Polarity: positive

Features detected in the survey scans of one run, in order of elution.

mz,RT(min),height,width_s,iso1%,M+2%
147.933,13.88,9.1e1,43,-,-
245.882,13.88,5.9e1,14,-,-
415.195,13.88,4.8e1,3,-,-
328.266,13.89,4.7e1,6,-,-
650.404,13.89,4.2e1,4,-,-
263.234,13.89,3.9e1,4,-,-
397.179,13.89,3.6e1,7,-,-
381.243,13.89,3.5e1,5,-,-
826.523,13.89,3.4e1,6,-,-
737.314,13.90,4.9e1,8,-,-
557.380,13.91,7.8e1,20,38,-
513.236,13.92,6.1e1,6,-,-
514.241,13.92,3.7e1,6,-,-
609.443,13.93,6.4e1,4,-,-
446.208,13.93,6.2e1,8,50,-
658.487,13.93,6.1e1,7,-,-
625.434,13.93,5.3e1,3,-,-
444.185,13.94,5.1e1,4,-,-
186.983,13.94,3.6e1,5,-,-
687.293,13.94,8.7e1,11,-,-
513.245,13.94,7.8e1,5,-,-
653.292,13.94,6.4e1,7,-,-
705.267,13.94,3.7e1,6,-,-
626.440,13.94,3.5e1,4,-,-
673.436,13.95,4.5e1,10,-,-
883.426,13.95,3.8e1,5,-,-
392.269,13.95,3.6e1,8,-,-
149.022,13.96,7.1e1,10,-,-
543.361,13.96,6.4e1,13,43,-
621.262,13.96,4.9e1,3,-,-
671.294,13.97,1.2e2,11,-,-
399.302,13.97,5.8e1,8,-,-
785.471,13.97,5.7e1,4,-,-
669.274,13.97,4.1e1,5,-,-
852.411,13.97,3.7e1,8,-,-
335.151,13.97,3.5e1,14,-,-
670.288,13.98,6.4e1,17,-,-
672.421,13.98,5.1e1,14,-,-
444.193,13.98,5.1e1,3,-,-
958.567,13.99,9.0e1,14,-,-
657.464,13.99,6.7e1,7,-,-
834.433,13.99,6.1e1,5,-,-
898.584,13.99,4.5e1,10,-,-
377.320,13.99,3.8e1,14,-,-
745.477,14.00,6.3e1,5,-,-
752.515,14.00,5.3e1,3,-,-
717.417,14.00,4.7e1,7,-,-
891.448,14.00,4.6e1,6,-,-
427.196,14.00,3.8e1,7,-,-
727.471,14.00,3.5e1,8,-,-
397.174,14.00,3.5e1,5,-,-
558.380,14.00,3.4e1,3,-,-
377.325,14.00,3.4e1,4,-,-
618.417,14.00,1.0e2,9,-,-
815.448,14.00,7.9e1,5,-,-
653.278,14.00,7.2e1,8,-,-
573.389,14.00,6.0e1,19,-,-
514.238,14.00,5.4e1,2,-,-
1003.594,14.00,4.2e1,9,-,-
511.283,14.00,3.9e1,4,-,-
870.552,14.01,1.2e2,14,-,-
575.387,14.01,8.0e1,4,-,-
625.434,14.01,7.0e1,5,-,-
491.217,14.01,6.9e1,9,41,-
499.228,14.01,6.4e1,13,57,-
645.394,14.01,6.1e1,7,-,-
859.507,14.01,5.8e1,5,-,-
923.527,14.01,5.0e1,7,-,-
223.987,14.01,3.6e1,16,-,-
816.930,14.01,3.4e1,5,-,-
656.277,14.02,8.8e1,14,-,-
279.229,14.02,8.8e1,16,-,-
575.396,14.02,8.3e1,19,-,-
673.290,14.02,7.0e1,14,-,-
780.525,14.02,6.2e1,6,-,-
335.147,14.02,5.0e1,5,-,-
686.287,14.02,3.8e1,10,-,-
911.980,14.02,3.4e1,3,106,-
828.523,14.02,3.3e1,6,-,-
490.219,14.03,1.1e2,15,55,-
328.260,14.03,5.3e1,4,-,-
753.487,14.03,4.2e1,3,-,-
887.959,14.03,4.0e1,11,-,-
675.404,14.03,3.8e1,6,-,-
888.960,14.03,3.8e1,7,-,-
647.392,14.03,3.4e1,5,-,-
951.543,14.03,3.4e1,10,-,-
621.276,14.04,7.0e1,13,58,-
959.564,14.04,6.0e1,15,-,-
752.497,14.04,5.8e1,15,-,-
997.337,14.04,4.9e1,10,-,-
619.432,14.04,4.7e1,5,-,-
512.239,14.04,4.7e1,11,-,-
775.418,14.04,4.5e1,4,-,-
710.448,14.04,3.8e1,5,-,-
281.265,14.04,3.7e1,3,-,-
953.587,14.04,3.6e1,7,-,-
986.584,14.04,3.4e1,3,-,-
963.523,14.05,1.1e2,14,61,-
624.383,14.05,7.4e1,10,-,-
888.438,14.05,6.6e1,8,-,-
991.549,14.05,6.5e1,5,-,-
799.463,14.05,5.4e1,13,-,-
641.287,14.05,3.3e1,5,-,-
280.257,14.05,1.2e2,5,-,-
383.250,14.05,6.8e1,3,-,-
731.399,14.05,6.0e1,4,-,-
871.560,14.05,5.7e1,9,-,-
623.277,14.06,4.6e1,7,-,-
754.472,14.06,4.1e1,5,-,-
622.262,14.06,3.7e1,6,-,-
823.437,14.07,1.1e2,18,76,-
824.548,14.07,1.1e2,5,-,-
745.483,14.07,6.8e1,5,-,-
895.530,14.07,6.5e1,6,-,-
417.191,14.07,5.8e1,12,-,-
798.504,14.07,4.4e1,7,-,-
373.185,14.07,3.5e1,11,-,-
827.518,14.08,1.0e2,11,-,-
737.333,14.08,8.9e1,10,41,-
889.426,14.08,6.7e1,5,-,-
426.197,14.08,5.3e1,12,-,-
877.489,14.08,4.8e1,4,-,-
741.446,14.08,4.3e1,5,-,-
399.309,14.08,4.3e1,3,-,-
884.576,14.08,3.9e1,5,-,-
365.126,14.08,3.6e1,11,-,-
860.532,14.08,3.5e1,5,-,-
488.339,14.08,3.5e1,5,-,-
570.449,14.08,3.4e1,8,-,-
810.524,14.09,1.0e2,21,-,-
609.449,14.09,9.4e1,19,50,-
814.510,14.09,9.3e1,22,-,-
665.408,14.09,6.4e1,2,-,-
785.478,14.09,6.3e1,9,77,-
986.597,14.09,6.1e1,15,-,-
762.479,14.10,9.3e1,22,40,-
489.352,14.10,9.2e1,27,-,-
697.313,14.10,7.1e1,14,-,-
919.470,14.10,6.9e1,9,60,-
745.469,14.10,6.8e1,9,-,-
881.428,14.10,6.7e1,11,-,-
853.418,14.10,6.1e1,9,-,-
444.189,14.10,5.8e1,12,47,-
435.275,14.10,4.7e1,3,-,-
879.556,14.10,4.5e1,5,-,-
852.420,14.10,4.4e1,3,-,-
842.540,14.10,3.8e1,5,-,-
355.282,14.10,3.5e1,5,-,-
800.483,14.10,3.5e1,9,-,-
427.202,14.10,3.5e1,3,-,-
417.697,14.10,3.4e1,5,-,-
712.451,14.10,3.3e1,4,-,-
835.430,14.11,9.1e1,8,-,-
992.551,14.11,5.9e1,8,-,-
789.505,14.11,5.6e1,12,-,-
443.325,14.11,5.6e1,7,-,-
657.463,14.11,4.8e1,3,-,-
856.544,14.11,4.3e1,6,-,-
349.151,14.11,4.0e1,7,-,-
349.233,14.11,3.7e1,19,-,-
490.724,14.11,3.6e1,7,-,-
890.437,14.11,3.6e1,4,-,-
815.942,14.11,8.9e1,5,-,-
851.400,14.11,6.6e1,5,-,-
651.401,14.11,6.3e1,8,55,-
844.427,14.11,4.4e1,6,-,-
744.471,14.12,1.1e2,16,-,-
760.463,14.12,8.0e1,14,-,-
805.499,14.12,6.6e1,17,-,-
659.355,14.12,5.6e1,7,-,-
725.459,14.12,5.2e1,14,-,-
328.265,14.12,5.2e1,4,-,-
335.152,14.12,4.0e1,12,-,-
369.135,14.12,3.6e1,8,-,-
873.400,14.12,3.4e1,6,-,-
635.404,14.13,1.0e2,6,41,-
887.430,14.13,7.7e1,3,-,-
824.934,14.13,6.0e1,15,-,-
882.432,14.13,5.6e1,4,-,-
752.514,14.13,4.7e1,4,-,-
316.196,14.13,4.2e1,7,-,-
631.393,14.14,1.2e2,12,-,-
1002.589,14.14,9.0e1,8,64,-
918.469,14.14,7.5e1,19,92,-
646.408,14.14,5.6e1,4,-,-
986.583,14.14,5.5e1,3,59,-
491.216,14.14,4.1e1,5,-,-
479.332,14.14,3.8e1,6,-,-
672.419,14.15,1.3e2,14,-,-
881.413,14.15,9.6e1,12,-,-
910.478,14.15,8.6e1,15,87,-
780.530,14.15,7.8e1,6,-,-
771.496,14.15,6.9e1,19,-,-
643.450,14.15,6.6e1,21,-,-
888.455,14.15,5.8e1,4,-,-
912.487,14.15,3.9e1,5,-,-
952.562,14.15,3.9e1,9,-,-
588.393,14.15,3.6e1,7,-,-
485.267,14.15,3.4e1,3,-,-
273.175,14.15,3.4e1,3,-,-
512.738,14.15,3.3e1,15,-,-
687.295,14.16,8.1e1,4,-,-
665.398,14.16,6.8e1,4,-,-
395.254,14.16,6.1e1,12,-,-
435.282,14.16,5.6e1,12,-,-
898.420,14.16,4.4e1,4,-,-
631.400,14.16,1.2e2,13,-,-
299.197,14.16,7.1e1,5,-,-
657.304,14.16,6.3e1,6,-,-
737.339,14.16,5.9e1,6,-,-
614.393,14.16,5.0e1,8,-,-
654.408,14.16,3.9e1,3,-,-
820.462,14.16,3.9e1,7,-,-
641.428,14.16,3.8e1,4,-,-
490.356,14.16,3.6e1,5,-,-
335.253,14.16,3.5e1,17,-,-
920.473,14.16,3.5e1,5,-,-
635.412,14.17,9.9e1,12,-,-
184.985,14.17,8.1e1,18,-,-
291.192,14.17,7.6e1,6,-,-
470.278,14.17,7.0e1,10,-,-
613.396,14.17,6.8e1,8,-,-
367.139,14.17,6.7e1,18,-,-
883.408,14.17,6.6e1,10,-,-
807.453,14.17,6.2e1,4,-,-
355.278,14.17,5.3e1,20,-,-
512.238,14.17,4.7e1,6,-,-
807.941,14.17,4.6e1,13,123,-
844.404,14.17,3.7e1,8,-,-
519.364,14.17,3.6e1,15,-,-
987.598,14.17,3.3e1,11,-,-
815.947,14.18,1.1e2,5,96,-
1002.597,14.18,1.1e2,15,-,-
837.423,14.18,7.7e1,14,-,-
1008.559,14.18,7.7e1,3,46,-
384.256,14.18,6.8e1,6,-,-
624.382,14.18,5.8e1,4,-,-
315.192,14.18,5.8e1,15,-,-
992.567,14.18,5.3e1,4,-,-
655.417,14.18,4.4e1,3,-,-
579.388,14.18,4.0e1,5,-,-
520.353,14.18,3.9e1,7,-,-
167.107,14.18,3.9e1,7,-,-
901.383,14.18,3.7e1,5,-,-
825.549,14.18,3.7e1,5,-,-
521.236,14.18,3.4e1,6,-,-
418.700,14.19,9.5e1,23,45,-
514.240,14.19,9.1e1,17,-,-
911.474,14.19,8.7e1,19,56,-
280.253,14.19,5.8e1,4,-,-
347.230,14.19,4.6e1,6,-,-
785.485,14.19,3.9e1,7,-,-
782.498,14.19,3.6e1,9,-,-
502.359,14.20,1.1e2,9,-,-
419.199,14.20,1.0e2,16,-,-
365.242,14.20,8.2e1,13,-,-
651.410,14.20,6.6e1,10,-,-
919.475,14.20,6.0e1,12,-,-
391.274,14.20,5.0e1,13,-,-
355.285,14.20,4.7e1,4,-,-
935.341,14.20,3.8e1,6,63,-
991.558,14.21,9.8e1,16,-,-
585.415,14.21,6.3e1,13,-,-
563.375,14.21,4.0e1,6,-,-
519.358,14.21,3.9e1,4,-,-
619.420,14.21,9.2e1,14,-,-
291.195,14.21,9.2e1,8,-,-
517.350,14.21,8.3e1,3,-,-
328.263,14.21,6.5e1,5,-,-
587.399,14.21,6.3e1,7,-,-
417.195,14.21,5.6e1,5,49,-
443.326,14.21,5.0e1,15,-,-
409.263,14.21,4.8e1,9,-,-
613.476,14.21,4.7e1,6,-,-
1025.492,14.21,4.7e1,14,79,57
514.741,14.21,4.6e1,21,-,-
145.955,14.21,4.4e1,22,-,-
981.355,14.21,3.7e1,7,-,-
902.986,14.21,3.4e1,14,-,-
816.938,14.22,6.4e1,12,-,-
470.281,14.22,6.2e1,10,-,-
181.121,14.22,4.9e1,12,-,-
140.995,14.23,4.6e1,12,-,-
912.480,14.23,4.1e1,7,-,-
280.258,14.23,4.1e1,4,-,-
732.545,14.23,3.6e1,8,-,-
415.251,14.23,3.6e1,8,-,-
673.427,14.24,1.2e2,10,-,-
632.404,14.24,9.8e1,18,-,-
760.468,14.24,8.3e1,13,-,-
307.221,14.24,7.9e1,27,-,-
823.934,14.24,7.2e1,8,96,-
299.197,14.24,6.6e1,4,-,-
427.204,14.24,5.2e1,11,-,-
772.496,14.24,4.9e1,7,-,-
382.246,14.24,4.5e1,8,-,-
167.104,14.24,4.3e1,9,-,-
725.454,14.24,4.1e1,5,-,-
879.548,14.24,3.9e1,8,-,-
377.226,14.24,3.8e1,5,-,-
521.246,14.24,3.7e1,4,-,-
819.465,14.25,1.0e2,20,-,-
851.411,14.25,9.7e1,19,62,68
827.526,14.25,7.3e1,4,-,-
811.527,14.25,4.9e1,8,-,-
879.412,14.25,4.7e1,9,-,-
981.336,14.25,4.4e1,5,-,-
644.460,14.25,4.3e1,3,-,-
476.332,14.25,4.2e1,3,-,-
856.535,14.25,3.8e1,9,-,-
563.386,14.25,3.4e1,4,-,-
649.407,14.26,1.1e2,23,-,-
744.468,14.26,8.7e1,4,-,-
815.939,14.26,8.3e1,8,-,-
910.472,14.26,6.6e1,7,-,-
997.337,14.26,4.8e1,13,-,-
666.409,14.26,3.7e1,7,-,-
399.314,14.26,3.6e1,6,-,-
316.203,14.26,3.5e1,6,-,-
529.379,14.27,1.2e2,18,39,-
291.191,14.27,7.9e1,6,-,-
689.416,14.27,5.8e1,11,-,-
347.234,14.27,5.1e1,8,-,-
785.496,14.27,4.3e1,6,-,-
411.251,14.27,4.2e1,6,-,-
419.696,14.27,3.7e1,8,-,-
622.274,14.27,3.4e1,8,-,-
517.351,14.27,1.1e2,10,41,-
426.197,14.27,6.4e1,14,-,-
661.402,14.27,6.3e1,7,-,-
807.454,14.27,6.2e1,5,-,-
852.427,14.27,5.4e1,8,-,-
643.455,14.27,5.0e1,9,-,-
688.432,14.27,4.9e1,5,-,-
841.550,14.27,4.2e1,3,-,-
167.108,14.27,3.9e1,5,-,-
857.509,14.27,3.5e1,4,-,-
654.406,14.27,3.4e1,6,-,-
475.338,14.28,9.0e1,7,-,-
655.436,14.28,8.2e1,3,-,-
650.406,14.28,6.8e1,8,-,-
503.358,14.28,6.4e1,17,36,74
951.554,14.28,4.2e1,4,-,-
809.444,14.28,3.7e1,5,-,-
519.359,14.28,3.4e1,7,-,-
884.556,14.29,6.7e1,6,-,-
609.438,14.29,5.6e1,7,-,-
657.293,14.29,5.1e1,5,-,-
691.436,14.29,4.8e1,3,-,-
381.240,14.30,6.4e1,12,-,-
382.243,14.30,5.6e1,6,-,-
641.441,14.30,5.0e1,17,-,-
451.199,14.30,4.7e1,8,63,-
662.406,14.30,3.8e1,13,-,-
642.455,14.30,3.3e1,3,-,-
582.407,14.31,1.2e2,4,-,-
574.395,14.31,8.2e1,15,-,-
384.255,14.31,5.7e1,5,-,-
640.282,14.31,4.8e1,9,-,-
409.270,14.31,4.4e1,4,-,-
689.426,14.31,3.5e1,5,-,-
476.343,14.31,3.3e1,5,-,-
635.420,14.32,9.0e1,5,-,-
177.053,14.32,6.8e1,12,-,-
780.540,14.32,8.8e1,18,-,-
726.459,14.32,6.9e1,6,49,-
752.483,14.32,5.1e1,5,-,-
181.120,14.32,4.4e1,6,-,-
451.192,14.32,4.2e1,3,-,-
462.223,14.33,4.8e1,12,-,-
505.342,14.33,4.2e1,3,-,-
795.505,14.33,3.6e1,9,-,-
741.455,14.33,3.4e1,5,-,-
647.400,14.34,6.5e1,18,-,-
140.992,14.34,5.7e1,13,-,-
762.481,14.34,4.1e1,6,-,-
823.456,14.34,3.9e1,3,-,-
485.278,14.34,3.4e1,5,-,-
780.532,14.35,8.0e1,15,-,-
521.235,14.35,4.7e1,11,-,-
461.311,14.35,3.8e1,6,-,-
841.549,14.35,3.8e1,3,-,-
648.419,14.35,3.6e1,5,-,-
490.216,14.35,3.3e1,12,-,-
582.415,14.36,8.1e1,5,-,-
419.198,14.36,6.3e1,7,-,-
669.279,14.37,4.3e1,5,-,-
895.522,14.37,3.4e1,4,-,-
800.464,14.38,8.0e1,4,-,-
824.526,14.38,6.8e1,7,-,-
753.496,14.38,3.3e1,5,-,-
515.365,14.38,1.1e2,24,46,-
829.466,14.38,7.1e1,7,-,-
399.295,14.38,5.3e1,3,-,-
654.266,14.39,1.3e2,10,-,-
889.522,14.39,1.1e2,8,-,-
328.262,14.39,6.1e1,6,-,-
689.285,14.41,3.9e1,7,-,-
512.236,14.41,3.8e1,6,-,-
